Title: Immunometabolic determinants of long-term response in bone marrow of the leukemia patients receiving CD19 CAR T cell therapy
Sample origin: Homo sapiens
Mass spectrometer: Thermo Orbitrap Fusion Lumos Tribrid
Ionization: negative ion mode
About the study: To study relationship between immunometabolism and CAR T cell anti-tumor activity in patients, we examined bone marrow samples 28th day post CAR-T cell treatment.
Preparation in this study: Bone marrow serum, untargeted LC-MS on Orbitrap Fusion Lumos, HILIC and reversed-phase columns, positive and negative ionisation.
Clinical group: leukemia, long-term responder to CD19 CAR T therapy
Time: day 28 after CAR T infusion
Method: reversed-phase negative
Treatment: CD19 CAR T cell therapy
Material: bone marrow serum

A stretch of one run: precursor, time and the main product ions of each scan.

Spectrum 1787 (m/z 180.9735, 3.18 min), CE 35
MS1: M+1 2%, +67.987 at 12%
44.998 999
49.003 260
68.995 53
90.904 66
92.919 349
92.993 495
112.985 46
136.983 211

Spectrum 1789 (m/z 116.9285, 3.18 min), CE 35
73.029 73
99.925 999
116.928 550

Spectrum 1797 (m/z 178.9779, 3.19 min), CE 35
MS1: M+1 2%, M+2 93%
44.998 999
47.008 233
59.013 42
60.993 52
84.990 53
88.988 96
90.998 389
134.987 238

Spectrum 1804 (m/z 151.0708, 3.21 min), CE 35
44.998 53
86.051 462
88.067 999
106.077 663
151.070 50

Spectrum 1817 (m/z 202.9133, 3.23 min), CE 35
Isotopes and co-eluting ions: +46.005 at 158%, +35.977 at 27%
44.016 775
52.931 783
55.011 901
84.055 999
86.929 914
115.016 862
172.224 795
191.063 890

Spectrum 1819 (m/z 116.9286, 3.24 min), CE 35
73.029 70
99.925 999
116.928 581

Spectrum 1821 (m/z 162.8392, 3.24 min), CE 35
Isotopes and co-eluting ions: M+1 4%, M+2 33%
44.998 629
59.014 165
118.918 999
118.992 872
134.913 734
145.890 383
160.177 182
162.838 695

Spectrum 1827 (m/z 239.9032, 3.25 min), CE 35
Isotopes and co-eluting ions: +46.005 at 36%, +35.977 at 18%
43.616 143
113.599 132
121.642 177
149.560 138
149.585 271
149.612 695
149.621 999
149.631 725
178.293 194

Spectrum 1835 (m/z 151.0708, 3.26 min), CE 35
44.998 62
86.051 396
88.066 999
103.919 40
106.077 745
151.070 119

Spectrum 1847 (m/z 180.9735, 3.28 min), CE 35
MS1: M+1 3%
44.998 999
49.004 315
68.995 54
90.904 67
92.919 275
92.993 461
112.985 47
136.983 184

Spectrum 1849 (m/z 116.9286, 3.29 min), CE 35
73.029 80
99.925 999
116.928 573

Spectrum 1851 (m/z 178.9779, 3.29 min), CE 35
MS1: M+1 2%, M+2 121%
44.998 999
47.008 242
60.993 45
88.988 51
90.998 423
94.993 46
134.987 212

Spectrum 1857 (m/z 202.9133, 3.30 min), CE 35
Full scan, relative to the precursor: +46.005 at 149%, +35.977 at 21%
44.998 999
53.075 576
75.005 580
106.010 503
112.956 797
113.139 605
123.989 524
138.093 522
138.167 521
191.827 526

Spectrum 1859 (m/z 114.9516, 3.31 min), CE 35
41.998 104
44.998 105
47.002 171
68.995 201
80.078 50
81.986 63
87.905 46
97.931 444
114.951 999

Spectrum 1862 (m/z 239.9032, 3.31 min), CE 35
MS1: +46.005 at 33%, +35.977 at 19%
149.593 221
149.602 364
149.611 729
149.620 999
149.630 687
149.639 405
149.648 250
149.656 180
178.293 223
178.301 216

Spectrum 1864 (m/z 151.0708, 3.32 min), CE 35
44.998 50
86.051 356
88.066 999
106.077 598
151.070 106

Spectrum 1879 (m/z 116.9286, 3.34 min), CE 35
73.029 66
99.925 999
116.928 635

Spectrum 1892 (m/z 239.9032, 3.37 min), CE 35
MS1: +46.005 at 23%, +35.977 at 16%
55.053 837
78.907 876
97.863 907
167.918 999
213.913 946

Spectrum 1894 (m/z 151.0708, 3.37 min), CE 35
44.998 83
86.051 468
88.066 999
106.077 723
122.952 40
151.070 137

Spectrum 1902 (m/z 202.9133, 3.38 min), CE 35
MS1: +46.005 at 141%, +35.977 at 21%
44.998 508
75.005 999
116.948 558
131.010 434

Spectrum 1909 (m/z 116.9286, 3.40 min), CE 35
73.029 82
99.925 999
116.928 581

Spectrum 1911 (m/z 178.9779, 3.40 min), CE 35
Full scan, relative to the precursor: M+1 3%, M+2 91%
44.998 999
47.008 186
88.988 101
90.998 441
94.993 54
134.987 230

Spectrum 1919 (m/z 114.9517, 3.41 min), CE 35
40.059 43
41.998 93
43.927 45
44.998 135
47.002 171
68.995 271
88.982 54
96.941 58
97.931 437
114.951 999

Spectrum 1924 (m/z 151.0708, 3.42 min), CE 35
44.998 78
49.983 42
86.051 414
88.066 999
106.077 693
151.070 107

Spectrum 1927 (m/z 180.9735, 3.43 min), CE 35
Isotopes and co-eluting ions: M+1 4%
44.998 999
49.004 300
68.995 47
90.904 66
92.919 252
92.993 494
112.985 43
136.983 169

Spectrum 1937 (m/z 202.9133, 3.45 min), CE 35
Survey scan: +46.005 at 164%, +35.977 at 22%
44.998 999
62.066 825
99.897 828
172.821 774
193.077 911

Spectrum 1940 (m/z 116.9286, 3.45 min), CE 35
73.029 78
99.925 999
116.928 627

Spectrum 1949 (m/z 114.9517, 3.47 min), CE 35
40.033 47
41.998 123
44.998 165
47.002 104
66.052 50
68.995 205
97.931 494
114.951 999

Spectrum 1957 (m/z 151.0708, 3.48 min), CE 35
44.998 59
86.051 381
88.066 999
106.077 712
151.070 91

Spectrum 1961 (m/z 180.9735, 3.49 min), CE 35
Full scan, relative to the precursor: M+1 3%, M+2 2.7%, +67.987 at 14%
44.998 999
49.004 296
90.904 71
92.919 236
92.993 461
136.983 184

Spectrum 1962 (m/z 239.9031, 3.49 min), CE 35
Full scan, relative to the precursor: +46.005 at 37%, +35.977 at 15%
54.957 760
62.071 766
118.085 740
127.047 710
167.918 999

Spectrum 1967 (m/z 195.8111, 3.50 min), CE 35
47.965 138
60.053 137
61.988 176
88.015 241
88.048 219
89.021 395
113.021 277
114.027 312
160.841 999
193.002 132

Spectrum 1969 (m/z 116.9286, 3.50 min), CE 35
73.029 67
99.925 999
116.928 616

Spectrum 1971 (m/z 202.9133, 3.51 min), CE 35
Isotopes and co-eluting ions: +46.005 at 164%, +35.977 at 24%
44.998 309
48.455 327
59.205 280
71.324 264
74.642 256
75.005 604
80.399 267
109.241 259
178.295 999
197.376 277

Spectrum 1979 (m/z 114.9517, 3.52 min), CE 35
41.998 114
44.998 117
47.002 135
68.995 247
71.013 49
85.915 45
93.892 44
97.931 455
108.862 64
114.951 999

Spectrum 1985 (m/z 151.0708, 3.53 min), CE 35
44.998 66
86.051 322
88.066 999
98.040 44
106.077 711
151.070 93

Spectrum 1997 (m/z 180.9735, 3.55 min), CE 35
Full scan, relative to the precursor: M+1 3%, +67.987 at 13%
44.998 999
49.004 298
90.904 95
92.919 289
92.993 456
112.985 51
136.983 205

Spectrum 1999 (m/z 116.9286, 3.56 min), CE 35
73.029 76
99.925 999
116.928 591

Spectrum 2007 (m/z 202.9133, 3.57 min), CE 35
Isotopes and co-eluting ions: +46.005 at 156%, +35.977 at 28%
44.998 999
64.999 534
82.040 562
90.872 518
112.956 661
122.994 552

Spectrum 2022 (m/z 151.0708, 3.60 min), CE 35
44.998 94
86.051 391
88.066 999
106.077 691
151.070 61

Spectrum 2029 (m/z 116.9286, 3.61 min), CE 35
73.029 74
99.925 999
116.928 543

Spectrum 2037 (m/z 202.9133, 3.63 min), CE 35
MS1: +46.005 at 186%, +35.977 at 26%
64.085 982
68.001 812
93.104 810
156.159 999

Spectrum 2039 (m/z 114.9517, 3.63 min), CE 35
40.930 49
41.998 119
44.998 191
47.002 141
48.916 50
68.995 232
97.931 535
114.951 999

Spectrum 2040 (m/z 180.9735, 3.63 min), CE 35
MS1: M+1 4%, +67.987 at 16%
44.998 999
49.003 310
68.995 60
90.904 66
92.919 289
92.993 516
136.983 243

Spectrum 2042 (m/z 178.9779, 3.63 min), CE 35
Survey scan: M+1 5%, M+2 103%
44.998 999
47.008 194
70.930 40
84.990 46
88.987 161
90.998 400
92.995 50
134.042 40
134.888 59
134.987 332

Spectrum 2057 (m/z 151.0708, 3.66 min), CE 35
44.998 51
86.051 318
88.066 999
106.077 639
151.070 47

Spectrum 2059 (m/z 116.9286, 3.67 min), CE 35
73.029 79
99.925 999
116.928 596

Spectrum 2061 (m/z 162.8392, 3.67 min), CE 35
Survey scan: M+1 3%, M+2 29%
41.003 232
44.998 898
58.987 228
92.995 329
118.918 969
118.992 999
127.911 214
134.913 598
145.890 328
162.838 703

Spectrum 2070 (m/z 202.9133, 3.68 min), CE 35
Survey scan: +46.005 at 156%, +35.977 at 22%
44.998 831
50.021 536
75.005 999
169.966 554

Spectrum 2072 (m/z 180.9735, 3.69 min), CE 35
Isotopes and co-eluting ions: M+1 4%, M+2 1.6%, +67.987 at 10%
44.998 999
49.003 256
68.995 42
90.904 54
92.919 244
92.993 439
112.985 64
136.983 177

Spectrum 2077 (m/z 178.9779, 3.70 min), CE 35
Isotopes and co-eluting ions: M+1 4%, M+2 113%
44.998 999
47.008 186
60.993 46
88.987 95
90.998 388
94.992 43
134.987 210

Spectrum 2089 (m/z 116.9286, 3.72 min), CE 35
73.029 78
99.925 999
116.928 580

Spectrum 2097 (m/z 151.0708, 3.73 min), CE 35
44.998 65
86.051 360
88.066 999
106.077 664
151.070 84

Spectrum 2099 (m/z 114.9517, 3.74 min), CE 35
41.998 102
44.014 46
44.998 165
47.002 175
63.899 54
68.995 232
73.999 45
97.931 411
107.034 51
114.951 999

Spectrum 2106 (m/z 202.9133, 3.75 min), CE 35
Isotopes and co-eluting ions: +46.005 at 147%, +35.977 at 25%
44.998 859
66.930 701
75.005 999
116.995 629
136.058 749

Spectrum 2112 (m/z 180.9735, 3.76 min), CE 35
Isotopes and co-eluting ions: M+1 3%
44.998 999
49.003 243
68.995 51
90.904 73
92.919 270
92.993 460
112.985 63
136.983 146

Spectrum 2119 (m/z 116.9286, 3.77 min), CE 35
73.029 70
99.925 999
116.928 576

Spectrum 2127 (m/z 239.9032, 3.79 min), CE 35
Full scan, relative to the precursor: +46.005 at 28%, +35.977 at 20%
66.074 530
79.908 605
115.896 563
117.036 594
151.923 999
181.856 653
218.987 587

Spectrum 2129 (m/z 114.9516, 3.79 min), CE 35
41.998 49
44.998 178
47.002 156
68.995 293
96.940 60
97.931 410
114.951 999

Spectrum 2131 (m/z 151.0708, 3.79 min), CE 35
44.998 96
80.998 41
86.051 429
88.066 999
106.077 706
151.070 133

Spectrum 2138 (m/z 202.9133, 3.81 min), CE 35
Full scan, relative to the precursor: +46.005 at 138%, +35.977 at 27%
44.998 229
149.584 218
149.601 331
149.609 719
149.619 999
149.628 855
149.637 523
149.646 239
149.654 217
178.294 250

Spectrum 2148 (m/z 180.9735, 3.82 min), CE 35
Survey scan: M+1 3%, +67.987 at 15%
44.998 999
49.003 257
68.995 56
90.904 78
92.919 269
92.993 432
112.985 54
136.983 189

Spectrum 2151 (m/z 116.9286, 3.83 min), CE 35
73.029 81
99.925 999
116.928 619

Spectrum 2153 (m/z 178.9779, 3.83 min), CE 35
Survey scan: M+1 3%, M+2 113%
44.998 999
47.008 219
84.991 41
88.988 68
90.998 407
94.993 58
134.987 244

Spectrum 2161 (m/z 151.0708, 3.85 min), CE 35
44.998 48
86.051 403
88.066 999
106.077 618
151.070 88

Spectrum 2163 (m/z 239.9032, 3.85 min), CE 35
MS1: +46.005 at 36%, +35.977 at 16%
51.932 567
62.074 587
64.061 697
94.027 648
107.880 570
134.013 813
151.923 999
167.917 897
173.096 782
179.198 608

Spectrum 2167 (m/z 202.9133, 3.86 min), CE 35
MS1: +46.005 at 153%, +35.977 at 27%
44.998 999
54.085 439
54.927 438
75.005 635
87.981 500
146.099 456
154.085 428

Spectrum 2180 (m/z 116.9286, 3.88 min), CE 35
73.029 82
99.925 999
116.928 583

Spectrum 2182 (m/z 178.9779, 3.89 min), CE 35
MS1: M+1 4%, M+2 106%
44.998 999
47.008 223
88.988 84
90.998 383
94.993 45
134.987 181

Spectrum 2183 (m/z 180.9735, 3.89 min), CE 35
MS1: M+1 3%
44.998 999
49.003 292
90.904 50
92.919 319
92.993 444
136.983 181

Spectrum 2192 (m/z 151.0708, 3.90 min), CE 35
44.998 56
86.051 423
88.066 999
106.077 721
151.070 140

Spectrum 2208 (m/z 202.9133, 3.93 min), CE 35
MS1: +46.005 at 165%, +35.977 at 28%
75.005 282
149.588 174
149.597 262
149.605 604
149.614 982
149.624 999
149.633 659
149.642 372
149.659 187
178.299 174

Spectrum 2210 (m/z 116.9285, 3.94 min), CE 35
73.029 100
99.925 999
116.928 573

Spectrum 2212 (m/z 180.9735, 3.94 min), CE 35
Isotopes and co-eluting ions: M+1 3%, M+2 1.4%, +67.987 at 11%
44.998 999
49.003 309
90.904 81
92.919 305
92.993 468
112.985 48
136.983 191

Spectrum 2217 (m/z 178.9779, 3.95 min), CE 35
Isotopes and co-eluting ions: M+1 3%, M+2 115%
44.998 999
47.008 233
88.988 76
90.998 490
94.993 42
134.987 268

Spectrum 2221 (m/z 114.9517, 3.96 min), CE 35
41.998 102
44.998 138
47.002 147
68.995 256
70.895 48
71.050 150
87.999 48
97.931 428
104.982 47
114.951 999

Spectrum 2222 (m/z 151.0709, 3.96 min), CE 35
44.998 81
86.051 359
88.066 999
106.077 652
151.070 99

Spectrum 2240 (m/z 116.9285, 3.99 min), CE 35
59.013 47
73.029 96
99.925 999
116.928 587

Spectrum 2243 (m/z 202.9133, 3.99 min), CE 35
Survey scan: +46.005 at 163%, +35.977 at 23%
44.998 999
93.044 672
118.886 763
162.923 753

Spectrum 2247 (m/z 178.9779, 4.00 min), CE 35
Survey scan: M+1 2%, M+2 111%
44.998 999
47.008 218
88.988 85
90.998 401
134.987 261

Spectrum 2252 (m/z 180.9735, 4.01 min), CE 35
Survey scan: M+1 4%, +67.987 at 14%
44.998 999
49.003 271
68.995 45
90.904 49
92.919 295
92.993 471
112.985 45
136.983 225

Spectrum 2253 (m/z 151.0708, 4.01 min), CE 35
44.998 96
86.051 407
88.066 999
106.077 789
109.957 41
151.070 89

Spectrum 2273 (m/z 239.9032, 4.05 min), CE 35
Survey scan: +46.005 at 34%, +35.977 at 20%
149.599 240
149.607 596
149.617 999
149.626 977
149.636 582
149.644 303
149.652 196
149.661 175
149.670 184
178.300 193

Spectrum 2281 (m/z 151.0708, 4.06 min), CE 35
44.998 49
86.051 340
88.066 999
106.077 697
106.992 46
151.070 96

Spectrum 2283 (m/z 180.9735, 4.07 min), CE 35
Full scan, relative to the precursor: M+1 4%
44.998 999
49.004 317
90.904 79
92.920 235
92.993 509
112.985 55
136.983 228

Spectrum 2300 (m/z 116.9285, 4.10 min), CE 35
41.003 54
59.013 320
73.029 102
99.925 999
116.928 550

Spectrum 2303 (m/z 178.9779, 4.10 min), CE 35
44.998 999
47.008 242
59.013 46
60.993 47
88.987 132
90.998 510
92.995 68
94.993 42
134.987 281

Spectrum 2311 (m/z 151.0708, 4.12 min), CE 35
86.051 329
88.066 999
106.077 771
151.070 109

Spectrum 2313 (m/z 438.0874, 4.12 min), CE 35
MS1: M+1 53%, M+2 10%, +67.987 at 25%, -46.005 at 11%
98.956 263
114.951 999
123.951 189
142.946 309
152.954 300
244.009 290
245.012 356
262.019 256
263.022 312
392.080 330

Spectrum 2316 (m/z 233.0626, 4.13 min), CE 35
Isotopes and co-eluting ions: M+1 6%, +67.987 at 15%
44.998 195
53.004 44
72.009 419
99.945 109
137.157 49
148.048 605
165.074 999
185.067 48
223.914 44

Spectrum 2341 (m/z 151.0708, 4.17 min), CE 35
44.998 46
86.051 373
88.066 999
106.077 587
151.070 89

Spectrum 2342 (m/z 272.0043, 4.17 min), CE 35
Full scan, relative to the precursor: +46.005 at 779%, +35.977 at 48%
114.951 999
145.039 387
146.009 433
154.198 491
188.912 496
241.969 418

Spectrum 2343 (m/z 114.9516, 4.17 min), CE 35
41.998 110
44.998 260
47.002 264
63.902 84
68.995 562
97.931 707
114.951 999

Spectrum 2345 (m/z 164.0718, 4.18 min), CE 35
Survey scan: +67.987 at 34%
41.998 43
44.998 54
72.009 999
91.055 71
147.044 456
164.071 184

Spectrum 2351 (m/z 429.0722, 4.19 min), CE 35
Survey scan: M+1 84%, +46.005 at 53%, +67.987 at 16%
82.946 442
126.935 861
127.943 690
132.917 745
134.914 423
164.071 254
218.997 410
220.003 983
265.003 550
266.006 999

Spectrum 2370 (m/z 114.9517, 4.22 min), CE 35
41.998 230
43.018 64
44.998 196
47.002 228
52.959 72
68.995 322
90.981 72
96.932 58
97.931 576
114.951 999

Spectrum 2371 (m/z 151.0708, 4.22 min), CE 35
86.051 343
88.066 999
106.077 675
151.070 68

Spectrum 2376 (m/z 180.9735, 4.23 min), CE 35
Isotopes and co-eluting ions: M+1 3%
44.998 999
49.003 340
68.995 60
90.904 44
92.919 224
92.993 454
112.985 54
136.983 203

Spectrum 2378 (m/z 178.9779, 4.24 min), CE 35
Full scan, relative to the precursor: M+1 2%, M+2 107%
44.998 999
47.008 247
88.988 77
90.998 415
134.987 201

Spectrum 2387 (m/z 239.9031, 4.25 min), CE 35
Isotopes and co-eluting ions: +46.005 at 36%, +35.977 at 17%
50.370 360
50.727 386
50.729 570
52.765 368
57.380 394
125.522 396
149.236 369
158.511 409
161.423 369
178.298 999

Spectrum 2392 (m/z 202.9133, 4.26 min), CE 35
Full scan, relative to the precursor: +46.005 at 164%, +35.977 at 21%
44.998 999
56.905 649
113.010 802
155.154 764
198.135 773
201.132 756

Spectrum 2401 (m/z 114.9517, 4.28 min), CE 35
41.998 80
44.998 119
47.002 137
54.893 56
55.086 54
68.995 205
71.050 56
90.965 56
97.931 363
114.951 999

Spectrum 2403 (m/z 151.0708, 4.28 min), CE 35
44.998 47
86.051 383
88.066 999
88.988 41
106.077 673
151.070 102

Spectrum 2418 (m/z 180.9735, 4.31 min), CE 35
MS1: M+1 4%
44.998 999
49.003 296
68.995 48
90.904 75
92.919 313
92.993 467
112.985 50
136.983 175

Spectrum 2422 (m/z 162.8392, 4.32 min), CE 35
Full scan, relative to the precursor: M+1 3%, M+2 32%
44.998 999
92.995 225
110.013 241
118.918 773
118.992 860
134.913 747
145.873 183
145.890 342
162.839 822

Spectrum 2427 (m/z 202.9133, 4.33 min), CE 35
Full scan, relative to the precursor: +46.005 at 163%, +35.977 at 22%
44.939 835
44.998 999
70.936 795
124.065 912
173.931 840

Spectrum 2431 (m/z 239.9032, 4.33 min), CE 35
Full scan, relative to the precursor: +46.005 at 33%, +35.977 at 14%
46.326 503
51.421 479
54.325 431
75.691 428
82.988 437
86.089 546
104.248 513
110.448 455
167.918 811
178.295 999

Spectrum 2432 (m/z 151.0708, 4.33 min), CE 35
44.998 44
86.051 356
88.066 999
106.077 710
151.070 114

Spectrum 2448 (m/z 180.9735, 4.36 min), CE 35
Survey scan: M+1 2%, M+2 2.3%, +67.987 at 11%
44.998 999
49.004 337
68.995 50
90.904 64
92.919 282
92.993 466
112.985 48
136.983 256

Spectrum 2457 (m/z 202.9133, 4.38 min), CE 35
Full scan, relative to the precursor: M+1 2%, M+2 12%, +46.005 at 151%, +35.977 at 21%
44.998 999
74.016 486
75.005 656
162.003 448
196.882 546

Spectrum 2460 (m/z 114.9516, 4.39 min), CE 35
41.998 78
44.998 170
47.002 146
59.013 53
68.995 210
97.931 338
106.974 42
114.951 999

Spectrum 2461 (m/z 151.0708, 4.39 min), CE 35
44.998 47
86.051 274
88.066 999
106.077 613
151.070 88

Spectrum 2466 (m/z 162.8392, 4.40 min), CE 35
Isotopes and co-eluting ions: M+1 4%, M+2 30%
44.998 876
118.918 977
118.992 999
134.913 321
145.890 194
162.838 583

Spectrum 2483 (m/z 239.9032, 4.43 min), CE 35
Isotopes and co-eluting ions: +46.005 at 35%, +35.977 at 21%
64.089 819
91.893 923
144.036 999
172.805 969

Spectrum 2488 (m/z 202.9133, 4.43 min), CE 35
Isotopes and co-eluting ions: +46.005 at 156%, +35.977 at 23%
59.014 712
75.005 999
140.049 711
156.070 622

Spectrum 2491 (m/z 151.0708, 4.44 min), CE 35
86.051 459
88.066 999
106.077 724
151.070 125

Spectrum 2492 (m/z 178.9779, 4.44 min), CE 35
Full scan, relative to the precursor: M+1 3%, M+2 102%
44.998 999
47.008 247
88.987 107
90.998 381
134.987 226

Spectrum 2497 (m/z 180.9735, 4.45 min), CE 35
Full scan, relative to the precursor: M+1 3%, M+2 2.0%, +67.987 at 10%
44.998 999
49.003 275
68.995 41
90.904 56
92.919 280
92.993 488
112.985 69
136.983 200
